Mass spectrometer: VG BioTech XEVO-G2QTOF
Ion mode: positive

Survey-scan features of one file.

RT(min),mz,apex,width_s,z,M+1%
4.74,137.095,1.4e2,1,-,-
4.74,209.152,3.7e2,3,-,-
4.74,188.957,1.5e2,3,-,-
4.75,421.186,2.7e2,3,-,-
4.75,133.100,2.4e2,2,-,-
4.75,742.444,1.8e2,3,-,-
4.75,130.970,1.3e2,2,-,-
4.75,421.192,2.1e2,3,-,-
4.75,192.151,1.8e2,1,-,-
4.75,89.508,1.3e2,4,-,-
4.75,502.264,1.3e2,1,-,-
4.75,440.193,2.0e2,2,-,-
4.75,171.993,1.9e2,3,-,-
4.76,495.171,3.3e2,2,1,33
4.76,130.007,2.6e2,5,-,-
4.76,130.050,1.6e2,1,-,-
4.77,154.990,1.9e2,3,-,-
4.77,427.170,1.5e2,4,-,-
4.77,143.041,2.0e2,1,-,-
4.77,308.086,1.5e2,1,-,-
4.77,184.983,1.4e2,1,-,-
4.77,818.283,1.4e2,1,-,-
4.77,325.105,1.4e2,3,-,-
4.77,211.130,2.6e2,2,-,-
4.77,155.103,2.2e2,3,-,-
4.77,447.307,2.1e2,4,-,-
4.77,171.149,1.9e2,1,-,-
4.77,723.366,1.6e2,3,-,-
4.77,153.127,1.5e2,3,-,-
4.77,195.136,1.2e2,2,-,-
4.77,610.299,2.2e2,1,-,-
4.78,835.297,1.5e2,3,-,-
4.78,425.269,1.3e2,1,-,-
4.78,112.017,3.6e2,3,-,-
4.78,648.229,3.0e2,2,1,67
4.78,487.273,2.0e2,1,-,-
4.78,123.082,1.5e2,1,-,-
4.79,590.279,2.6e2,3,-,-
4.79,102.012,2.0e2,8,-,-
4.79,648.212,3.8e2,3,-,-
4.79,459.306,3.3e2,2,1,35
4.79,187.094,3.0e2,5,-,-
4.79,435.252,2.1e2,3,-,-
4.79,427.152,1.3e2,2,-,-
4.80,608.272,3.5e2,2,-,-
4.80,459.313,3.0e2,2,1,38
4.80,681.319,1.7e2,2,-,-
4.80,215.133,1.7e2,1,-,-
4.80,570.261,1.5e2,2,-,-
4.80,453.261,3.3e2,2,-,-
4.80,151.077,1.8e2,3,-,-
4.80,237.146,1.5e2,2,-,-
4.80,163.036,2.2e2,1,-,-
4.80,127.038,1.4e2,2,-,-
4.80,98.984,1.2e2,4,-,-
4.80,610.310,1.2e2,1,-,-
4.81,608.299,3.6e2,2,-,-
4.81,625.292,3.1e2,4,-,-
4.81,609.286,2.1e2,1,1,48
4.81,122.028,1.6e2,1,-,-
4.81,325.113,1.3e2,1,-,-
4.81,489.286,2.6e2,5,-,-
4.81,154.989,2.0e2,1,-,-
4.82,299.161,3.1e2,4,-,-
4.82,111.522,1.3e2,2,-,-
4.82,441.305,2.3e2,3,-,-
4.82,607.292,1.7e2,3,-,-
4.82,147.933,1.2e2,3,-,-
4.82,570.248,2.6e2,3,-,-
4.83,130.967,3.6e2,7,-,-
4.83,569.233,3.3e2,4,-,-
4.83,141.091,1.6e2,3,-,-
4.83,141.959,1.4e2,4,-,-
4.83,154.993,1.4e2,3,-,-
4.85,182.984,2.3e2,6,-,-
4.86,186.955,3.4e2,4,-,-
4.86,209.149,2.3e2,3,-,-
4.86,199.989,1.5e2,3,-,-
4.86,111.520,1.4e2,4,-,-
4.86,191.143,3.1e2,4,-,-
4.86,593.289,2.6e2,4,-,-
4.86,457.201,2.4e2,4,-,-
4.87,143.037,1.6e2,4,-,-
4.87,135.115,2.9e2,3,-,-
4.87,603.353,1.7e2,2,-,-
4.87,439.183,1.6e2,4,-,-
4.87,607.155,1.5e2,2,-,-
4.88,498.184,3.6e2,2,-,-
4.88,175.148,3.4e2,3,-,-
4.88,504.284,2.7e2,3,-,-
4.88,579.386,2.0e2,4,-,-
4.88,90.504,1.6e2,5,-,-
4.88,481.196,1.4e2,3,-,-
4.89,119.086,2.3e2,4,-,-
4.89,184.984,1.7e2,3,-,-
4.89,143.040,1.6e2,2,-,-
4.90,499.178,1.8e2,3,-,-
4.90,99.080,1.8e2,5,-,-
4.90,648.225,1.6e2,3,-,-
4.90,202.949,1.4e2,2,-,-
